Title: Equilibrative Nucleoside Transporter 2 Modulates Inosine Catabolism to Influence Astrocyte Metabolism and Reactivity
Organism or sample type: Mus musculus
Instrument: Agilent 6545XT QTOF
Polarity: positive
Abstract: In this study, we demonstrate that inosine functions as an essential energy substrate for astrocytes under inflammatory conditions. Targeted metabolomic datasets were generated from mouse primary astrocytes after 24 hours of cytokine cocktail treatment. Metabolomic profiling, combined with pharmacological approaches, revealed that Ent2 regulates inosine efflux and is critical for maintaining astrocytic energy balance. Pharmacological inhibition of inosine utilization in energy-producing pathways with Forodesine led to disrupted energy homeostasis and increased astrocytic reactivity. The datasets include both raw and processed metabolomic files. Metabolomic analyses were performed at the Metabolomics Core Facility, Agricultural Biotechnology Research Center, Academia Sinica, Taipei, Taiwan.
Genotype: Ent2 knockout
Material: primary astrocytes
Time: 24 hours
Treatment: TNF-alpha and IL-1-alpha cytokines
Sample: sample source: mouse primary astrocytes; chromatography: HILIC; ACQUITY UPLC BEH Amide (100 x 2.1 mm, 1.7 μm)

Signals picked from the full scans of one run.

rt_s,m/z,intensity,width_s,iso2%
863,91.054,2.7e2,6,-
864,113.060,3.1e2,11,-
864,153.138,3.3e2,6,-
865,94.065,3.3e2,7,-
866,124.076,5.2e2,16,-
866,104.107,1.6e3,38,-
868,217.104,4.3e2,42,-
868,82.914,3.3e2,6,-
869,84.964,3.5e2,4,-
869,263.145,3.2e2,10,-
869,169.085,2.9e2,9,-
869,101.060,2.8e2,6,-
870,99.044,3.1e2,15,-
870,195.138,2.8e2,5,-
872,391.284,2.7e2,9,-
872,184.920,3.0e2,5,-
872,174.160,2.3e2,4,-
873,91.054,3.1e2,5,-
874,82.065,3.0e2,3,-
874,77.038,5.5e2,11,-
875,195.122,4.0e2,14,-
875,139.075,3.7e2,7,-
878,78.956,3.1e2,9,-
879,82.914,4.2e2,34,-
879,425.362,3.0e2,5,-
879,153.138,3.1e2,2,-
880,119.087,3.2e2,4,-
880,174.160,3.2e2,3,-
880,184.180,4.6e2,18,-
880,142.035,3.0e2,2,-
882,99.044,3.2e2,3,-
882,393.286,3.1e2,13,-
883,91.054,3.3e2,13,-
883,143.019,2.9e2,4,-
884,113.060,2.9e2,9,-
884,112.076,2.8e2,4,-
884,241.002,4.1e2,24,-
884,139.051,2.7e2,7,-
885,82.065,3.4e2,3,-
885,388.803,2.7e2,4,-
886,169.133,2.5e2,6,-
887,153.138,3.4e2,14,-
887,142.035,3.3e2,6,-
888,391.284,3.4e2,20,-
888,169.086,3.1e2,9,-
888,124.076,6.0e2,7,-
888,101.060,3.2e2,8,-
889,119.087,3.2e2,7,-
889,97.065,5.9e2,27,-
889,95.086,5.2e2,37,-
889,110.071,3.8e2,21,-
889,70.066,2.4e2,4,-
891,143.019,3.3e2,5,-
892,112.076,4.1e2,5,-
893,139.051,3.5e2,3,-
893,125.025,3.4e2,12,-
893,93.070,2.3e2,4,-
894,153.091,3.1e2,5,-
894,107.086,3.0e2,3,-
895,123.055,3.3e2,3,-
895,485.429,3.2e2,15,-
895,112.095,3.6e2,18,-
896,142.035,3.2e2,5,-
897,388.801,2.5e2,6,-
897,139.075,3.8e2,30,-
898,143.019,3.0e2,8,-
899,195.138,3.3e2,12,-
899,153.138,4.1e2,3,-
899,113.060,3.7e2,7,-
899,391.284,3.1e2,4,-
900,79.054,3.0e2,11,-
900,140.002,2.7e2,4,-
901,119.088,3.2e2,9,-
902,117.110,3.6e2,10,-
902,82.065,3.6e2,5,-
902,156.139,3.0e2,4,-
902,425.362,2.9e2,2,-
903,180.979,3.4e2,9,-
903,184.920,2.5e2,8,-
903,388.802,3.2e2,4,-
903,77.038,2.9e2,2,-
905,99.044,3.1e2,19,-
905,78.956,2.8e2,5,-
908,81.913,4.6e2,8,-
908,195.122,3.2e2,25,-
908,156.139,2.9e2,5,-
908,77.038,2.9e2,3,-
909,140.002,3.2e2,8,-
909,485.429,3.1e2,4,-
909,184.180,4.0e2,12,-
910,96.080,3.1e2,3,-
910,78.956,3.1e2,6,-
910,118.122,2.6e2,9,-
911,124.076,5.9e2,26,-
911,139.051,2.7e2,3,-
912,112.095,3.6e2,10,-
912,82.065,3.5e2,13,-
913,162.899,3.9e2,77,-
913,119.087,2.9e2,3,-
914,463.317,2.9e2,4,-
915,142.035,3.9e2,13,-
915,82.914,2.9e2,3,-
915,115.076,2.5e2,3,-
916,153.138,3.8e2,31,-
916,169.085,3.1e2,6,-
917,393.285,3.6e2,19,-
917,91.054,3.1e2,13,-
918,96.080,3.2e2,5,-
918,123.092,3.1e2,5,-
919,78.956,3.6e2,3,-
919,77.038,2.9e2,3,-
919,143.018,3.0e2,8,-
922,97.065,5.9e2,36,-
923,217.104,4.5e2,28,-
923,104.071,3.1e2,6,-
924,391.284,3.1e2,9,-
924,101.060,3.2e2,15,-
925,184.180,3.2e2,2,-
925,139.075,4.2e2,27,-
925,156.140,2.8e2,9,-
926,142.035,4.1e2,10,-
926,425.362,2.9e2,3,-
926,96.080,3.4e2,5,-
928,169.086,3.0e2,8,-
928,485.429,2.8e2,17,-
928,169.133,2.8e2,4,-
928,82.065,3.7e2,8,-
928,393.286,3.1e2,6,-
930,99.044,3.9e2,5,-
931,121.101,4.2e2,25,-
931,82.914,3.9e2,18,-
932,143.117,4.6e2,49,-
933,241.002,3.7e2,37,-
933,113.060,3.5e2,4,-
934,195.138,3.4e2,6,-
934,425.362,3.0e2,8,-
934,184.180,2.8e2,4,-
936,91.054,3.5e2,9,-
936,94.065,3.4e2,5,-
936,78.956,3.0e2,2,-
937,95.060,2.6e2,4,-
939,142.035,4.9e2,26,-
939,104.071,4.0e2,5,-
939,217.104,3.9e2,16,-
939,81.913,3.8e2,25,-
939,109.101,3.2e2,17,-
939,391.284,3.1e2,23,-
939,142.122,2.6e2,5,-
940,143.018,3.5e2,25,-
941,162.899,4.0e2,28,-
941,101.060,2.9e2,3,-
941,82.914,4.0e2,5,-
942,126.021,3.3e2,2,-
943,184.180,3.6e2,5,-
943,78.956,3.4e2,11,-
944,109.064,3.5e2,5,-
944,118.122,3.5e2,2,-
945,91.054,3.2e2,4,-
945,189.179,3.2e2,5,-
945,113.060,4.1e2,15,-
945,195.138,3.1e2,11,-
945,119.088,3.0e2,11,-
948,99.044,3.4e2,4,-
948,124.076,4.5e2,3,-
948,169.086,2.7e2,11,-
949,77.038,4.3e2,34,-
949,169.133,2.7e2,9,-
949,142.122,3.0e2,4,-
950,143.018,3.5e2,6,-
950,485.429,2.9e2,5,-
951,96.080,3.4e2,5,-
953,183.102,3.0e2,4,-
953,119.087,3.3e2,6,-
953,425.361,2.7e2,2,-
954,195.138,3.5e2,2,-
954,180.102,2.6e2,3,-
955,123.091,3.5e2,10,-
955,485.429,3.1e2,3,-
956,118.122,3.2e2,3,-
957,123.055,4.0e2,2,-
